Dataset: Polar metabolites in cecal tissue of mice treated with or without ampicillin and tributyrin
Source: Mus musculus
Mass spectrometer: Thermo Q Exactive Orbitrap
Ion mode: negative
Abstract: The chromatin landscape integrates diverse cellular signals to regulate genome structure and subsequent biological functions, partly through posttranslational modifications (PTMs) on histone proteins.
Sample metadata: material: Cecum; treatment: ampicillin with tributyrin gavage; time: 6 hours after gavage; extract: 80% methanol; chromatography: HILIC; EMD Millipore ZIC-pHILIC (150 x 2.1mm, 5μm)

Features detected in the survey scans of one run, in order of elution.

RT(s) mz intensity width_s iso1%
337 590.064 1.8e5 18 23
337 594.058 7.0e4 15 -
337 469.136 4.9e4 13 -
337 522.117 4.8e4 17 -
337 518.232 4.4e4 13 -
339 114.936 1.3e5 7 -
339 60.931 4.7e4 9 -
339 180.016 4.1e4 24 -
339 322.123 4.1e4 27 -
339 525.000 3.7e5 16 17
339 586.306 3.6e4 26 -
340 236.093 1.6e5 18 -
340 131.036 1.1e5 24 -
340 173.045 6.2e4 27 -
340 132.049 5.8e4 18 -
341 592.061 1.9e5 16 24
341 507.223 1.1e5 18 -
342 172.098 1.7e5 22 -
342 60.977 1.4e5 18 -
342 360.239 5.1e4 16 -
342 247.072 4.9e4 20 -
343 572.327 2.0e5 24 -
343 517.229 1.4e5 24 -
343 593.274 4.3e4 18 -
344 463.306 1.0e5 18 -
344 507.150 8.1e4 15 -
344 520.267 5.9e4 24 -
346 138.056 7.4e4 20 -
346 159.103 7.2e4 15 -
346 552.239 1.4e5 22 -
346 582.273 7.1e4 24 -
346 573.330 6.2e4 22 -
346 792.542 4.9e4 15 -
348 194.049 2.1e5 26 -
348 96.009 1.1e5 212 -
348 96.960 9.4e4 27 -
348 93.009 8.8e4 9 -
348 172.063 5.5e4 22 -
348 536.267 3.0e5 24 30
348 528.264 2.2e5 61 -
348 609.363 8.1e4 16 -
348 569.274 7.2e4 18 -
348 767.450 4.1e4 22 -
350 66.010 1.3e5 24 -
350 216.124 6.3e4 16 -
350 97.066 4.4e4 29 -
350 570.310 1.4e5 31 -
351 59.014 3.0e5 35 -
351 125.995 4.8e4 24 -
352 765.443 3.8e5 26 53
352 725.372 1.5e5 31 35
352 614.210 9.7e4 24 -
352 579.323 9.2e4 31 -
352 645.450 3.9e4 16 -
353 114.936 1.4e5 5 -
353 745.558 5.2e4 41 -
353 768.551 3.9e4 30 -
353 775.548 3.8e4 26 -
355 216.070 1.8e5 40 20
355 61.008 1.3e5 16 -
355 126.987 9.2e4 26 -
355 377.197 7.0e4 20 -
355 309.643 4.2e4 13 -
355 620.293 7.7e4 11 -
355 529.267 6.8e4 61 -
355 521.131 5.9e4 9 -
355 716.524 4.5e4 51 -
357 82.030 3.2e5 33 -
357 121.052 2.5e5 9 -
357 133.052 2.3e5 11 -
357 136.052 2.3e5 11 -
357 118.041 2.2e5 22 -
357 107.025 2.1e5 9 -
357 113.024 2.0e5 20 -
357 130.041 1.9e5 11 -
357 124.052 1.7e5 37 -
357 147.068 1.6e5 13 -
357 159.068 1.6e5 9 -
357 95.025 1.6e5 35 -
357 108.020 1.5e5 9 -
357 186.078 1.4e5 13 -
357 86.025 1.2e5 75 -
357 173.083 1.0e5 20 -
357 146.072 7.8e4 9 -
357 94.005 7.0e4 33 -
357 97.041 6.3e4 29 -
357 184.098 5.7e4 15 -
357 84.020 5.2e4 5 -
357 140.047 4.5e4 5 -
357 139.051 4.4e4 29 -
357 94.030 4.4e4 15 -
357 160.044 4.1e4 9 -
357 519.244 9.9e4 26 25
357 571.313 4.4e4 13 -
359 112.017 3.1e5 11 -
359 72.992 2.8e5 11 -
359 131.037 2.6e5 7 -
359 122.036 2.1e5 9 -
359 105.046 1.9e5 13 -
359 148.052 1.8e5 11 -
